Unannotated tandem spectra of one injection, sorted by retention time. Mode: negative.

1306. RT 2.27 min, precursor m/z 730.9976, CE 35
83.0060: 8%
134.9877: 100%
220.9761: 7%
220.9881: 16%
462.2871: 32%
552.3380: 19%
594.3863: 22%
663.8037: 7%
679.1705: 7%
684.4362: 26%

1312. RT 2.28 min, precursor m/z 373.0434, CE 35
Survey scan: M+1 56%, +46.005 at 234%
79.9985: 6%
91.0215: 13%
225.0062: 6%
229.1957: 8%
282.9938: 11%
283.2416: 50%
301.0040: 14%
327.2313: 100%
327.2889: 75%
357.0126: 17%

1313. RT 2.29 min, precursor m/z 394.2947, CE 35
185.1174: 4%
295.2262: 100%
377.3042: 36%

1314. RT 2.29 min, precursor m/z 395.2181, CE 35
143.0705: 6%
268.1988: 5%
295.2265: 39%
296.2298: 100%
327.2313: 8%
327.2890: 8%
349.2734: 13%
377.3044: 25%
378.3079: 51%
395.2180: 5%

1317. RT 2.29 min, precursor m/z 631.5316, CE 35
279.2324: 4%
290.2124: 5%
293.2111: 12%
295.2270: 15%
297.2422: 7%
299.2578: 100%
311.2217: 13%
319.2273: 7%
361.1826: 5%
481.4587: 5%

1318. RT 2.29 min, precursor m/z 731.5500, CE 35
96.9600: 30%
134.9876: 100%
220.9882: 24%
283.2431: 24%
285.7518: 18%
327.2334: 95%
463.2908: 47%
553.3416: 42%
595.3854: 24%
685.4374: 75%

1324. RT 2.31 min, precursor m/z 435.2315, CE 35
157.0861: 16%
171.1018: 17%
253.2158: 18%
263.2365: 17%
277.2155: 24%
295.2266: 21%
299.2574: 24%
321.2419: 100%
367.2453: 22%
417.3354: 40%

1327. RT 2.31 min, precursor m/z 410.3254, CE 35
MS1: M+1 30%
155.1068: 8%
204.0947: 6%
279.2314: 14%
295.2268: 11%
297.2420: 64%
298.2736: 50%
364.2921: 19%
366.3723: 14%
366.8192: 6%
410.3270: 100%

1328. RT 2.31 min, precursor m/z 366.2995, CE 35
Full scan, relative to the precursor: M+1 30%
130.0866: 100%
199.0446: 28%
224.0762: 58%
254.2196: 34%
268.0652: 18%
296.0967: 54%
300.2608: 23%
322.2160: 22%
324.0918: 100%
324.3251: 18%

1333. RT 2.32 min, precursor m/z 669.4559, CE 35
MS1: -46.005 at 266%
100.9331: 10%
125.9395: 9%
140.9284: 8%
171.1020: 16%
299.2580: 9%
311.2211: 57%
567.3945: 9%
623.3934: 16%
623.4509: 100%
628.7268: 9%

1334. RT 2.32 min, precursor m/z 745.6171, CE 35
112.9848: 34%
297.2415: 53%
299.2572: 100%
311.2208: 24%
380.3144: 26%
395.2205: 24%
509.4077: 19%
609.4658: 21%
631.4523: 44%
677.4547: 58%

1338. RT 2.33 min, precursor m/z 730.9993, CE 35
102.8698: 17%
134.9877: 63%
241.8349: 17%
295.2264: 19%
380.3173: 23%
462.2883: 75%
546.6960: 18%
552.3383: 100%
594.3858: 47%
684.4357: 80%

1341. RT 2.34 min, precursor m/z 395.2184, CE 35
130.0867: 35%
131.0900: 10%
295.2264: 46%
296.2299: 100%
327.2314: 15%
327.2890: 10%
349.2735: 8%
377.3047: 26%
378.3082: 51%
395.2193: 13%

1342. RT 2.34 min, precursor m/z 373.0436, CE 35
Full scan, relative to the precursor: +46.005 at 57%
229.1948: 7%
283.2416: 50%
327.2314: 100%
327.2889: 26%
357.0132: 4%

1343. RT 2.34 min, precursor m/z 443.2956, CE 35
104.9381: 29%
110.9751: 54%
170.9432: 32%
178.0867: 35%
184.1344: 24%
255.2318: 100%
260.0954: 29%
380.3132: 31%
397.3386: 58%

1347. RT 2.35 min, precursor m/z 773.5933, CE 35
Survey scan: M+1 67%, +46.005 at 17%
191.8608: 8%
221.8714: 6%
260.0572: 6%
277.1792: 7%
283.2419: 17%
327.2314: 100%
388.1953: 7%
462.2854: 8%
463.2880: 7%
595.3850: 18%

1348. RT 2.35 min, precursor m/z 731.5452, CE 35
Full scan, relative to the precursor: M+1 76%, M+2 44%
96.9599: 15%
134.9875: 19%
283.2434: 33%
327.2338: 100%
462.2873: 14%
463.2896: 22%
553.3412: 38%
595.3864: 17%
685.4401: 46%
731.5375: 15%

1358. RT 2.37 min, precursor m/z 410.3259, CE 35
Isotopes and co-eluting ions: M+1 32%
66.0046: 12%
129.0553: 23%
145.0973: 14%
240.1071: 13%
297.2419: 100%
364.2917: 35%
392.3251: 22%
393.3269: 22%
410.3305: 58%

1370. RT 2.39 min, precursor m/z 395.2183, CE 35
130.0866: 100%
131.0900: 32%
295.2261: 10%
296.2298: 32%
351.3450: 13%
377.3046: 24%
378.3081: 17%

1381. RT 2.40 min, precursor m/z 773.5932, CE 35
327.2307: 87%
359.2020: 34%
442.2579: 37%
463.2891: 41%
492.0018: 33%
592.0449: 37%
595.3797: 48%
647.1427: 34%
727.4806: 100%
732.8608: 33%

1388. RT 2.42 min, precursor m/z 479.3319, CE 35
78.9584: 13%
197.1174: 9%
199.1326: 11%
281.2473: 13%
389.3412: 9%
394.3316: 12%
433.3310: 16%
435.3494: 9%
435.3812: 9%
479.3278: 100%

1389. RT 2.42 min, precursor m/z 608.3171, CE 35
171.1017: 45%
280.2351: 35%
293.2110: 63%
294.2140: 74%
295.2263: 100%
296.2299: 77%
311.2213: 57%
312.2250: 48%
327.2162: 49%
328.2192: 38%

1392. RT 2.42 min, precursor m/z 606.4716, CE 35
171.1018: 8%
185.1174: 16%
197.1173: 12%
209.1173: 72%
227.1278: 7%
293.2109: 7%
294.2142: 6%
309.2056: 6%
327.2162: 54%
606.4714: 100%

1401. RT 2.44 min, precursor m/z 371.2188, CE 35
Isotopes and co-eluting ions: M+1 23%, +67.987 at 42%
259.2422: 6%
303.2315: 100%
325.2355: 9%
325.2734: 32%
371.2187: 31%

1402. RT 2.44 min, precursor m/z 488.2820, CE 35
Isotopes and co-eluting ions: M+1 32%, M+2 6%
259.2417: 5%
303.2315: 100%

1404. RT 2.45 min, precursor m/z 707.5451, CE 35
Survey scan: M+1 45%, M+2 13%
303.2336: 100%
707.5527: 10%

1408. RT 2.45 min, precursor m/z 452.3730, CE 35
127.1122: 9%
171.1019: 32%
172.1053: 11%
255.2317: 66%
279.2316: 47%
280.2350: 100%
280.2632: 14%
298.2459: 7%
434.3638: 10%
452.3728: 67%

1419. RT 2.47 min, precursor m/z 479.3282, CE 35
78.9585: 9%
87.0082: 4%
125.0965: 6%
134.0730: 7%
149.0964: 6%
281.2477: 4%
282.2508: 4%
435.3465: 3%
435.3827: 25%
479.3282: 100%

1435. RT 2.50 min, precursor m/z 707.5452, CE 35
130.1258: 4%
267.2702: 5%
279.2326: 7%
281.2489: 8%
295.2286: 9%
296.2311: 6%
303.2336: 100%
377.3067: 9%
655.5504: 5%
661.4675: 16%

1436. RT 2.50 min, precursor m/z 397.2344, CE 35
184.0427: 10%
225.9984: 4%
285.2576: 4%
315.0615: 6%
329.2468: 37%
333.0715: 25%
351.0822: 32%
351.2886: 6%
379.3200: 100%
397.2330: 22%

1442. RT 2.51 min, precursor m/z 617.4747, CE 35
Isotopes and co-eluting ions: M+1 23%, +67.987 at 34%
279.2318: 5%
295.2261: 5%
297.2423: 7%
319.2260: 6%
376.2395: 5%
463.2877: 5%
480.2957: 8%
481.2981: 32%
571.3477: 26%
617.4749: 100%

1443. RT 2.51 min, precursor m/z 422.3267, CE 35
225.9986: 16%
244.0092: 65%
295.2263: 100%
323.2576: 51%
354.1426: 7%
358.2838: 10%
376.1056: 26%
404.2787: 20%
405.3356: 72%
422.3321: 16%

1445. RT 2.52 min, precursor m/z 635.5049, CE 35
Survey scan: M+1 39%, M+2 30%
259.2418: 4%
303.2315: 100%

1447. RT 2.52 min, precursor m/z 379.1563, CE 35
84.9380: 6%
99.9251: 22%
100.9329: 13%
115.9199: 5%
116.9278: 50%
146.9604: 5%
174.9550: 12%
242.9422: 4%
361.1454: 5%
379.1564: 100%

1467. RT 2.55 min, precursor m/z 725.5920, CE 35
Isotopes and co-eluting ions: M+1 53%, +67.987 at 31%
279.2336: 100%

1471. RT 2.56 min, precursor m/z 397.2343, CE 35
184.0424: 8%
315.0606: 6%
329.2470: 15%
333.0716: 21%
351.0822: 22%
379.3201: 100%
397.2309: 8%

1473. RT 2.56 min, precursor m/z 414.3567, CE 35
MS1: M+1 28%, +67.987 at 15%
115.0759: 6%
255.2317: 47%
256.2351: 100%
368.3226: 12%

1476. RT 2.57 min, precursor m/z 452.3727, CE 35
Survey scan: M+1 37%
171.1017: 19%
188.1281: 10%
255.2315: 19%
279.2314: 19%
280.2348: 39%
280.2630: 23%
281.2470: 36%
282.2503: 53%
434.3634: 15%
452.3732: 100%

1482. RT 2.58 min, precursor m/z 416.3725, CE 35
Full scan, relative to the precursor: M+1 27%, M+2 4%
90.9604: 38%
92.0500: 64%
136.0399: 57%
203.1472: 36%
263.8891: 34%
280.2352: 47%
348.2220: 78%
370.2935: 61%
372.3255: 100%
398.0217: 38%

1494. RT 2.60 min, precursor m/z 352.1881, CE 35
76.0651: 97%
76.9456: 82%
151.9216: 90%
266.0289: 96%
280.9138: 100%

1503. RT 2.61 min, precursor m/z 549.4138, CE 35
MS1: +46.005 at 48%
171.1019: 25%
269.1745: 92%
279.2319: 100%
281.2474: 37%
421.3682: 16%
477.1557: 43%
487.4494: 30%
505.4582: 17%
531.4346: 30%
549.4129: 59%

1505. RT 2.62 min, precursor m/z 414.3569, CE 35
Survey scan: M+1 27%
127.9741: 8%
190.1343: 11%
255.2316: 52%
256.2349: 100%
368.3222: 35%
400.1269: 10%

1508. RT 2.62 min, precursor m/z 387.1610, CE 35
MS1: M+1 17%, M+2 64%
63.0448: 76%
115.0509: 100%
146.8496: 70%
298.8596: 81%

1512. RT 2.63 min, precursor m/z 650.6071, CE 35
195.1015: 9%
279.2317: 100%
280.2352: 8%
281.2476: 12%
368.2433: 7%
369.2250: 4%
419.3524: 6%
420.3538: 5%
421.3588: 4%
604.4423: 7%

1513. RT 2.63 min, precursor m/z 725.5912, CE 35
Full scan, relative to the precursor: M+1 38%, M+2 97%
279.2335: 100%

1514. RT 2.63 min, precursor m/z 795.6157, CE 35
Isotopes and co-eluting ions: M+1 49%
281.2468: 5%
419.3505: 100%

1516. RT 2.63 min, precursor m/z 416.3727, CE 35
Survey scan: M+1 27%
76.0352: 6%
92.0501: 7%
115.0757: 8%
266.1407: 6%
369.9469: 6%
370.2947: 100%

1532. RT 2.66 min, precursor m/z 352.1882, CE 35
170.0607: 4%
306.2505: 100%

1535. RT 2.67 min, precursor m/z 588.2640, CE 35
226.0195: 12%
251.9979: 33%
266.0143: 9%
279.2321: 23%
306.1771: 8%
516.2786: 9%
544.2756: 27%
552.4623: 19%
576.3815: 7%
588.2635: 100%

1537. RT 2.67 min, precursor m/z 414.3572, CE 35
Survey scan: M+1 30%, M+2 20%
97.0199: 23%
175.0844: 28%
176.9971: 27%
256.2354: 61%
364.3795: 27%
368.2561: 29%
368.3236: 100%
391.7022: 29%

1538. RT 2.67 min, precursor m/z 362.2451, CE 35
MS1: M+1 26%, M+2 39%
61.9880: 100%
213.7633: 45%
258.0880: 48%
280.6941: 41%
289.0381: 43%
293.1768: 38%
305.0734: 43%
326.2467: 79%

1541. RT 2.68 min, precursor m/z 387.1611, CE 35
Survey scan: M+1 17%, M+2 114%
295.8954: 100%
303.0389: 82%
309.0458: 75%

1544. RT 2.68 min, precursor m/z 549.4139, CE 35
269.1745: 84%
279.2318: 100%
281.2480: 57%
311.2230: 31%
353.3401: 30%
355.3195: 35%
420.3534: 39%
507.5898: 24%
513.3770: 62%
531.4411: 46%

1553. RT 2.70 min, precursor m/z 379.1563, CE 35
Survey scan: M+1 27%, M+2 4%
84.9380: 4%
99.9251: 19%
100.9329: 9%
115.9200: 5%
116.9278: 42%
146.9603: 6%
174.9550: 15%
335.1671: 3%
361.1455: 3%
379.1564: 100%

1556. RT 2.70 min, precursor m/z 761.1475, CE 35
120.1064: 48%
120.9563: 60%
126.8633: 55%
135.1692: 61%
141.9559: 55%
164.0759: 61%
189.2248: 76%
198.1536: 68%
452.1060: 74%
617.7872: 100%

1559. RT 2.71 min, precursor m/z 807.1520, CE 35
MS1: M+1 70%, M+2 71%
149.0086: 36%
165.0398: 78%
223.0271: 100%
225.0062: 90%
239.0584: 40%
282.9933: 25%
299.0247: 74%
357.0120: 38%
628.5231: 42%
760.6180: 33%

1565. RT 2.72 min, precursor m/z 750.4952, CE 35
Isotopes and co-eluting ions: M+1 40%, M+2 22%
100.9330: 11%
158.9743: 7%
171.1017: 12%
222.8309: 7%
253.2158: 54%
293.2111: 23%
311.2212: 76%
329.2332: 8%
547.0048: 7%
565.4454: 100%

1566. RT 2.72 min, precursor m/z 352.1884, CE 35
105.8661: 6%
170.0602: 15%
233.9383: 6%
250.0741: 6%
252.7301: 7%
306.2504: 100%
307.9083: 5%

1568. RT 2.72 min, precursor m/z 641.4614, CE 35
171.1017: 37%
187.0968: 45%
293.2107: 21%
311.2213: 73%
329.2479: 22%
463.2718: 100%
505.3191: 89%
595.3693: 88%
605.4403: 37%
641.4706: 57%

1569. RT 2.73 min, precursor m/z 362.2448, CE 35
61.9879: 100%
90.0795: 29%
92.0360: 32%
111.9925: 34%
138.0635: 28%
151.9470: 33%
161.1490: 31%
272.3358: 31%

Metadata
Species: Homo sapiens
Instrument: Obitrap ID-X Tribrid
Decomposition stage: Skeletonised
Time: 872 days post-mortem
Clinical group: deceased body donor
Method: HILIC, negative ESI, metabolomics
Material: tibial bone
Title: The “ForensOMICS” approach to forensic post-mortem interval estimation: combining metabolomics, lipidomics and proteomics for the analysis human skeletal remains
